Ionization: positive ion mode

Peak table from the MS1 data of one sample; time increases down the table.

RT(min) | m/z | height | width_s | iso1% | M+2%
8.39 | 633.149 | 9.4e3 | 3 | 56 | 37
8.43 | 299.139 | 8.4e3 | 3 | 19 | -
8.43 | 820.611 | 4.6e3 | 5 | 46 | -
8.45 | 776.584 | 7.4e3 | 4 | - | -
8.46 | 737.516 | 6.1e3 | 4 | 41 | -
8.47 | 733.560 | 9.3e3 | 6 | 63 | -
8.47 | 522.597 | 1.3e4 | 4 | 35 | 8
8.48 | 567.378 | 8.1e3 | 3 | 29 | 10
8.48 | 688.533 | 2.3e4 | 4 | 39 | 9
8.48 | 693.491 | 1.1e4 | 4 | 38 | -
8.48 | 229.142 | 8.0e3 | 17 | - | -
8.49 | 217.104 | 8.5e3 | 3 | - | -
8.50 | 236.070 | 5.3e3 | 14 | - | -
8.50 | 644.507 | 2.6e4 | 4 | 35 | 7
8.50 | 649.462 | 2.0e4 | 4 | 34 | 7
8.51 | 209.203 | 1.6e4 | 2 | - | -
8.51 | 284.297 | 1.6e4 | 2 | - | -
8.51 | 312.329 | 8.0e3 | 2 | - | -
8.51 | 280.098 | 6.4e3 | 15 | - | -
8.51 | 366.380 | 4.5e3 | 2 | - | -
8.51 | 167.992 | 4.4e3 | 4 | - | -
8.51 | 663.452 | 8.3e3 | 13 | - | -
8.51 | 471.331 | 4.9e3 | 78 | - | -
8.51 | 685.433 | 4.5e3 | 13 | - | -
8.52 | 605.437 | 3.1e4 | 4 | 31 | 6
8.52 | 600.482 | 2.8e4 | 4 | 32 | 5
8.52 | 427.305 | 7.5e3 | 66 | - | -
8.52 | 628.515 | 5.2e3 | 4 | 40 | -
8.52 | 561.412 | 3.7e4 | 4 | 29 | 6
8.52 | 556.457 | 2.2e4 | 4 | 29 | 5
8.52 | 540.462 | 1.1e4 | 4 | 35 | 8
8.52 | 229.139 | 9.0e3 | 2 | - | -
8.52 | 584.485 | 8.7e3 | 4 | 37 | -
8.52 | 512.428 | 7.3e3 | 4 | 34 | 9
8.53 | 517.386 | 3.4e4 | 4 | 25 | 4
8.53 | 473.360 | 1.5e4 | 4 | 26 | -
8.55 | 638.608 | 4.0e3 | 4 | 45 | -
8.57 | 665.460 | 3.9e3 | 3 | - | -
8.59 | 149.023 | 1.4e4 | 5 | - | -
8.59 | 121.028 | 4.3e3 | 5 | - | -
